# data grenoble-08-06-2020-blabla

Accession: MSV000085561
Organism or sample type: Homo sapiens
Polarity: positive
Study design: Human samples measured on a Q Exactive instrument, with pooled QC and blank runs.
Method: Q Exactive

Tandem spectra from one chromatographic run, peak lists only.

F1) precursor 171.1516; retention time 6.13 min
m/z 55.056 10.3%; 72.046 49.7%; 78.999 14.1%; 83.087 16.7%; 89.073 68.4%; 89.942 4.6%; 97.009 88.4%; 102.015 4.1%; 107.952 6.3%; 120.025 46.3%; 125.963 6.4%; 130.010 42.3%; 130.051 4.3%; 130.968 10.9%; 148.020 100.0%; 148.979 33.7%; 171.151 84.5%

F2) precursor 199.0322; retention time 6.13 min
m/z 74.098 18.1%; 78.999 8.3%; 97.009 23.8%; 100.078 5.3%; 106.994 36.1%; 125.004 100.0%; 128.952 4.7%; 130.010 4.2%; 148.020 7.8%; 158.005 41.5%; 176.016 38.3%

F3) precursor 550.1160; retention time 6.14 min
m/z 58.067 42.5%; 72.082 18.7%; 73.090 2.2%; 86.098 11.2%; 100.114 49.7%; 246.928 4.0%; 272.944 7.4%; 550.116 100.0%

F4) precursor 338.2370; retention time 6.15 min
m/z 60.082 13.2%; 79.056 8.3%; 81.072 5.1%; 85.030 74.9%; 91.056 3.5%; 93.072 20.3%; 107.087 7.6%; 135.119 16.0%; 144.104 3.1%; 338.237 100.0%

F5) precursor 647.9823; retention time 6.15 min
m/z 58.067 7.6%; 72.082 58.8%; 187.078 4.3%; 217.925 3.9%; 372.826 34.5%; 647.982 100.0%

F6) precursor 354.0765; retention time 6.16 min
m/z 53.040 4.6%; 80.051 3.0%; 108.046 3.8%; 110.062 34.4%; 126.057 51.4%; 138.057 32.5%; 140.018 2.2%; 156.068 9.3%; 170.029 29.8%; 185.054 13.0%; 306.072 2.4%; 321.096 3.4%; 354.076 100.0%

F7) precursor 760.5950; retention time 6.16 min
m/z 60.082 8.7%; 86.098 38.8%; 125.002 24.9%; 184.076 100.0%; 760.592 65.6%

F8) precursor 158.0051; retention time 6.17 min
m/z 78.999 11.0%; 97.009 40.4%; 106.994 23.1%; 125.004 100.0%; 130.010 4.2%; 148.020 11.9%

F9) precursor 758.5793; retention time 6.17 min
m/z 60.082 8.3%; 86.098 37.4%; 125.002 24.4%; 184.076 100.0%; 758.579 62.5%

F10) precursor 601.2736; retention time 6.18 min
m/z 212.133 5.4%; 225.105 7.6%; 239.121 4.2%; 243.116 7.6%; 271.147 17.1%; 285.127 14.7%; 299.143 100.0%; 301.157 7.5%; 303.138 15.4%; 601.273 58.0%

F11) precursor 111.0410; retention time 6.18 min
m/z 55.056 4.5%; 68.051 8.5%; 79.001 4.3%; 82.054 5.3%; 83.062 11.8%; 87.006 29.3%; 88.006 100.0%; 96.011 7.4%; 97.011 86.0%; 99.015 7.6%; 100.013 8.1%; 106.017 6.3%

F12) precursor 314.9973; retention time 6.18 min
m/z 60.082 9.7%; 85.030 100.0%; 86.033 7.4%; 255.162 4.9%

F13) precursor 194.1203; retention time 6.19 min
m/z 58.067 19.4%; 107.051 6.1%; 135.046 57.4%; 138.068 5.1%; 141.972 5.5%; 149.062 2.6%; 170.975 5.7%; 194.120 100.0%

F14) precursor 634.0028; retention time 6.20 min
m/z 57.035 2.6%; 58.067 14.3%; 72.082 61.9%; 372.827 5.3%; 634.003 100.0%

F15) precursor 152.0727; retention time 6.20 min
m/z 88.006 14.6%; 97.011 13.1%; 110.062 89.8%; 111.022 9.1%; 152.073 100.0%

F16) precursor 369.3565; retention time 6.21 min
m/z 67.056 9.4%; 69.072 9.2%; 81.072 20.4%; 83.087 8.9%; 93.072 8.8%; 95.087 21.1%; 105.072 7.5%; 107.087 9.0%; 109.103 21.2%; 119.087 8.7%; 121.103 7.3%; 133.103 8.3%; 135.119 13.5%; 147.119 26.1%; 149.134 7.2%; 161.135 17.0%; 175.150 7.7%; 369.356 100.0%

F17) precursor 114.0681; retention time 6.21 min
m/z 68.051 12.8%; 69.072 1.6%; 70.067 1.3%; 72.046 1.6%; 72.082 2.2%; 72.939 4.2%; 79.056 0.9%; 83.087 1.2%; 86.062 2.2%; 86.073 11.7%; 90.949 2.2%; 91.003 3.3%; 96.082 1.0%; 96.953 1.0%; 100.008 1.1%; 104.084 2.3%; 108.960 0.9%; 114.068 100.0%

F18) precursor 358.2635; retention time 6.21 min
m/z 60.082 10.0%; 67.056 6.8%; 69.072 7.4%; 71.074 2.3%; 81.072 38.4%; 85.030 24.7%; 95.087 36.5%; 126.024 2.3%; 137.134 21.4%; 144.103 4.1%; 145.052 4.1%; 155.145 12.5%; 180.945 2.8%; 302.200 2.3%; 358.263 100.0%

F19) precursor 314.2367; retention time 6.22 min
m/z 60.082 10.4%; 85.030 100.0%; 255.162 5.7%; 314.236 70.7%

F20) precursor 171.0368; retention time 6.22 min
m/z 55.056 10.6%; 72.046 51.5%; 78.999 13.5%; 83.087 13.8%; 89.073 61.4%; 97.009 85.6%; 102.015 4.8%; 120.025 48.4%; 130.010 40.9%; 130.051 4.3%; 130.968 4.1%; 148.020 100.0%; 148.979 15.9%; 171.036 8.2%

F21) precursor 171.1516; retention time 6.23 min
m/z 55.056 10.9%; 72.046 54.4%; 78.999 19.2%; 83.087 13.8%; 89.073 62.3%; 89.942 6.7%; 97.009 94.7%; 107.952 6.5%; 120.025 43.8%; 125.963 7.3%; 130.010 44.4%; 130.052 4.1%; 130.968 8.7%; 148.020 100.0%; 148.979 34.4%; 171.151 91.7%

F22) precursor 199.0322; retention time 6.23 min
m/z 55.936 4.3%; 74.098 21.7%; 78.999 8.5%; 97.009 21.9%; 100.077 5.6%; 106.994 35.9%; 125.004 100.0%; 128.953 5.8%; 130.010 4.6%; 146.963 5.5%; 148.020 8.5%; 158.005 42.8%; 176.016 39.9%

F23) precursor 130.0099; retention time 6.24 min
m/z 56.051 4.3%; 78.999 12.9%; 84.046 41.8%; 84.083 68.1%; 85.009 4.9%; 96.953 4.2%; 97.009 100.0%; 120.025 35.1%

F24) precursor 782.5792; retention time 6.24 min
m/z 60.082 10.9%; 71.075 5.7%; 86.098 41.6%; 125.002 24.8%; 146.983 4.0%; 184.076 100.0%; 782.578 72.0%

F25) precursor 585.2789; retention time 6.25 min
m/z 174.094 2.3%; 197.109 1.7%; 211.089 2.4%; 225.105 8.8%; 226.113 1.8%; 227.121 5.9%; 239.121 4.1%; 241.137 2.4%; 267.116 6.9%; 271.147 2.0%; 282.116 3.5%; 285.127 13.7%; 286.135 1.8%; 287.143 7.3%; 299.143 27.5%; 490.219 2.2%; 568.255 4.4%; 585.278 100.0%

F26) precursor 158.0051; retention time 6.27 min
m/z 78.999 12.3%; 97.009 44.8%; 106.994 25.0%; 112.114 4.2%; 125.004 100.0%; 130.010 5.1%; 148.020 11.7%

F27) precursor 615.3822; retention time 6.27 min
m/z 81.072 17.8%; 93.072 17.5%; 95.087 25.2%; 105.072 17.4%; 107.087 22.0%; 129.093 27.1%; 145.103 30.7%; 159.119 20.8%; 213.167 17.9%; 349.293 21.2%; 367.304 21.7%; 385.315 100.0%; 403.326 78.5%; 421.336 54.0%; 439.347 44.1%; 561.349 42.9%; 579.360 37.2%; 597.370 26.1%

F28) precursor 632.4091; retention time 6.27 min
m/z 81.072 20.3%; 93.072 20.0%; 95.087 30.6%; 107.088 20.5%; 129.093 21.3%; 133.103 19.2%; 145.103 31.3%; 159.119 21.9%; 349.294 20.8%; 367.304 21.2%; 385.315 100.0%; 403.326 39.5%; 421.336 36.4%; 439.348 53.8%; 561.349 23.6%; 579.360 40.0%; 597.371 68.4%; 615.381 57.7%

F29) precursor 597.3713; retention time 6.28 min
m/z 81.072 17.4%; 93.072 12.6%; 95.087 21.1%; 105.072 14.0%; 107.087 15.8%; 119.087 14.6%; 133.103 13.4%; 135.119 12.5%; 145.103 21.5%; 159.119 16.0%; 253.199 13.6%; 367.304 16.1%; 385.315 55.4%; 403.326 15.3%; 543.339 13.9%; 561.350 100.0%; 579.359 37.9%; 597.372 30.0%

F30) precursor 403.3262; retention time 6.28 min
m/z 81.072 15.1%; 92.051 30.9%; 93.055 14.7%; 93.072 13.1%; 95.087 23.4%; 105.072 13.8%; 107.087 13.5%; 109.103 11.7%; 119.087 14.2%; 129.093 17.5%; 133.103 13.0%; 145.103 20.5%; 159.119 14.6%; 213.167 11.4%; 349.293 13.8%; 367.304 19.8%; 385.315 100.0%; 403.326 97.9%

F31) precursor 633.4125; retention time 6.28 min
m/z 58.067 13.7%; 72.082 100.0%; 131.051 4.1%; 221.063 13.2%; 249.058 37.2%; 372.827 29.6%; 375.964 14.3%; 544.919 4.8%; 562.927 5.1%

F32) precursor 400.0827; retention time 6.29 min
m/z 65.040 7.3%; 92.051 49.0%; 96.950 3.3%; 122.062 23.1%; 138.057 14.9%; 140.072 7.1%; 152.073 22.7%; 168.068 13.0%; 170.084 5.6%; 185.055 11.6%; 216.035 2.0%; 274.083 2.4%; 303.085 4.2%; 304.094 3.1%; 321.097 2.2%; 336.120 6.6%; 400.083 100.0%

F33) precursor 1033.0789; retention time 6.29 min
m/z 65.040 4.8%; 72.082 6.5%; 92.051 35.1%; 122.062 14.6%; 138.057 11.7%; 140.072 6.4%; 152.073 21.7%; 168.068 12.2%; 170.083 7.8%; 185.055 8.0%; 336.120 11.3%; 400.082 100.0%; 634.003 5.5%

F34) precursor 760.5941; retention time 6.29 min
m/z 60.082 8.6%; 71.075 4.3%; 86.098 40.3%; 125.002 22.8%; 184.076 100.0%; 760.592 52.6%

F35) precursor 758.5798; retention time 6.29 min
m/z 60.082 8.6%; 71.075 4.4%; 86.098 38.8%; 125.002 23.9%; 184.076 100.0%; 758.578 54.3%

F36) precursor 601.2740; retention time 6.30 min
m/z 211.126 7.6%; 225.105 11.5%; 237.105 7.5%; 238.114 7.7%; 239.121 16.1%; 240.129 8.3%; 243.117 8.1%; 253.136 25.3%; 254.145 14.3%; 285.126 11.1%; 297.127 9.3%; 299.143 100.0%; 300.149 6.6%; 301.124 6.2%; 301.158 24.6%; 303.138 23.2%; 583.263 10.3%; 601.274 63.1%

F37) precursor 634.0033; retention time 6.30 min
m/z 58.067 7.8%; 72.082 53.7%; 131.051 3.0%; 221.063 7.9%; 249.058 17.2%; 372.827 13.5%; 375.963 8.4%; 544.919 2.3%; 562.927 2.8%; 634.002 100.0%

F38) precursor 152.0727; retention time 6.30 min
m/z 88.006 16.1%; 97.011 12.3%; 110.062 91.5%; 111.022 11.1%; 152.073 100.0%

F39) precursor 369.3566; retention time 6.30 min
m/z 57.071 7.1%; 67.056 9.4%; 69.071 10.8%; 81.072 22.2%; 83.087 9.0%; 93.072 9.7%; 95.087 22.4%; 105.072 10.4%; 107.087 9.1%; 109.103 19.5%; 119.087 9.4%; 121.103 8.7%; 133.103 8.5%; 135.119 14.4%; 147.119 26.6%; 161.135 20.0%; 175.151 8.2%; 369.356 100.0%

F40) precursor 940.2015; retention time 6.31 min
m/z 58.067 6.1%; 72.082 49.3%; 221.062 5.7%; 249.058 17.7%; 372.826 19.8%; 375.964 12.5%; 544.918 4.7%; 634.003 100.0%

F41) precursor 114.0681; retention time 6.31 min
m/z 55.056 0.8%; 68.051 11.2%; 69.072 1.2%; 70.067 1.2%; 72.046 1.9%; 72.082 2.1%; 72.939 5.3%; 79.056 0.9%; 83.087 1.5%; 86.062 2.7%; 86.073 8.3%; 86.098 1.3%; 90.949 2.2%; 91.003 3.5%; 96.083 1.3%; 100.007 1.2%; 104.084 2.1%; 114.068 100.0%

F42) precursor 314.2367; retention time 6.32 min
m/z 60.082 10.9%; 85.030 100.0%; 314.237 67.3%

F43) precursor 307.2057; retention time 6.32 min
m/z 55.056 6.2%; 83.087 10.9%; 122.098 64.6%; 126.093 8.9%; 164.109 13.0%; 182.120 100.0%; 247.184 18.3%; 307.205 50.1%

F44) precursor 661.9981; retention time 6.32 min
m/z 58.067 79.0%; 72.083 13.6%; 73.090 3.9%; 86.098 18.0%; 100.114 18.6%; 398.842 3.5%; 661.998 100.0%

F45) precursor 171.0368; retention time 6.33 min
m/z 55.056 11.4%; 72.046 57.2%; 78.999 17.8%; 83.087 15.4%; 89.073 67.0%; 97.009 91.5%; 102.015 4.6%; 107.952 4.3%; 120.025 47.4%; 125.963 4.5%; 130.010 39.9%; 130.067 4.6%; 130.968 6.2%; 148.020 100.0%; 148.979 14.8%; 171.036 8.3%

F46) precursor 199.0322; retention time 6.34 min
m/z 74.098 19.8%; 78.999 8.9%; 97.009 23.5%; 100.078 5.6%; 106.994 37.2%; 125.004 100.0%; 128.953 4.9%; 130.010 4.4%; 146.963 4.4%; 148.020 10.2%; 158.005 38.5%; 176.016 37.5%

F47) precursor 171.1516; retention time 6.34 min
m/z 55.020 5.8%; 55.056 10.2%; 72.046 56.7%; 78.999 15.4%; 83.087 16.7%; 84.046 5.0%; 89.073 67.6%; 89.942 6.1%; 97.009 84.1%; 107.952 4.9%; 120.025 41.1%; 125.963 7.7%; 130.010 35.1%; 130.067 29.3%; 130.968 11.6%; 148.020 100.0%; 148.979 31.1%; 171.151 97.7%

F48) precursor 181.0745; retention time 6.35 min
m/z 70.943 2.1%; 93.072 4.9%; 96.057 2.7%; 107.087 2.4%; 111.970 3.5%; 116.974 7.5%; 121.103 8.4%; 122.098 11.0%; 124.052 27.4%; 129.981 2.0%; 135.069 1.8%; 135.119 2.1%; 137.084 2.5%; 138.068 2.6%; 139.990 3.2%; 142.063 8.3%; 157.976 1.9%; 181.074 100.0%

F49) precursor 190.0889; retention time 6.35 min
m/z 55.019 12.8%; 130.067 100.0%; 172.078 15.2%; 190.089 11.5%

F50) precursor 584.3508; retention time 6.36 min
m/z 81.072 11.1%; 93.072 8.8%; 95.087 7.9%; 105.072 9.4%; 107.087 9.5%; 119.087 8.2%; 121.103 7.0%; 133.103 9.2%; 135.119 8.1%; 145.103 8.9%; 147.119 9.6%; 159.119 21.8%; 161.135 8.9%; 173.134 6.6%; 212.079 22.8%; 355.267 46.8%; 373.278 100.0%; 584.348 9.8%

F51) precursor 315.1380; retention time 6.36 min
m/z 85.030 47.7%; 86.033 13.1%; 199.089 9.6%; 199.126 10.8%; 210.094 20.4%; 212.097 28.4%; 212.203 26.2%; 213.105 9.6%; 224.110 12.6%; 227.121 83.4%; 253.137 11.7%; 255.116 67.0%; 269.132 42.7%; 270.116 14.5%; 272.119 21.3%; 287.143 67.8%; 297.127 74.6%; 315.138 100.0%

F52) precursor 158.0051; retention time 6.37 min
m/z 78.999 11.4%; 97.009 42.4%; 106.994 25.4%; 112.114 4.3%; 125.004 100.0%; 130.010 4.5%; 148.020 13.2%

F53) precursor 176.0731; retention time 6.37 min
m/z 97.009 4.8%; 106.994 4.3%; 125.004 14.8%; 130.067 100.0%; 176.073 27.6%

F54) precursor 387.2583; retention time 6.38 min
m/z 81.072 15.5%; 93.071 12.5%; 95.087 11.7%; 105.072 13.5%; 107.087 12.0%; 112.102 9.8%; 119.087 12.8%; 121.103 11.7%; 133.103 10.6%; 145.103 11.8%; 147.118 15.3%; 157.104 12.9%; 159.119 14.4%; 333.224 10.0%; 346.011 10.8%; 351.237 79.6%; 369.247 72.0%; 387.258 100.0%

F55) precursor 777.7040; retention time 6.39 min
m/z 117.059 10.2%; 169.067 9.2%; 196.078 6.2%; 197.062 13.3%; 216.954 5.4%; 223.066 15.5%; 232.949 5.4%; 259.961 10.4%; 309.953 6.2%; 322.960 18.0%; 323.968 21.6%; 336.939 4.7%; 349.972 5.9%; 350.981 16.8%; 379.959 6.1%; 604.791 8.8%; 731.697 25.7%; 777.703 100.0%

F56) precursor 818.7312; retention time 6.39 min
m/z 70.067 17.8%; 84.046 6.5%; 84.083 11.9%; 86.098 14.0%; 110.073 11.4%; 120.083 27.7%; 129.104 8.0%; 197.062 8.7%; 223.065 10.5%; 259.960 7.0%; 322.960 13.7%; 323.969 15.1%; 350.981 13.8%; 379.958 7.2%; 604.790 9.2%; 731.704 10.9%; 777.705 100.0%; 816.753 6.9%

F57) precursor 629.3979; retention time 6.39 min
m/z 67.056 15.6%; 81.072 22.0%; 93.072 14.6%; 95.087 17.8%; 105.072 14.1%; 107.087 17.7%; 109.103 19.9%; 145.103 19.3%; 159.119 18.5%; 253.199 29.5%; 281.230 15.0%; 381.319 40.7%; 399.331 47.8%; 417.341 31.1%; 435.351 30.1%; 453.363 100.0%; 611.386 29.6%; 629.398 61.6%

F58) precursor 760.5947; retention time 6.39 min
m/z 60.082 8.1%; 86.098 39.9%; 125.002 22.1%; 184.076 100.0%; 760.592 59.7%

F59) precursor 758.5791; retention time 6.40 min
m/z 60.082 7.8%; 86.098 38.0%; 125.002 21.5%; 184.076 100.0%; 758.578 56.4%

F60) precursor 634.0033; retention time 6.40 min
m/z 58.067 7.0%; 72.082 52.3%; 175.041 2.1%; 221.063 6.5%; 249.058 17.6%; 372.827 10.7%; 374.956 3.4%; 375.964 6.6%; 544.918 2.6%; 562.931 6.1%; 634.003 100.0%
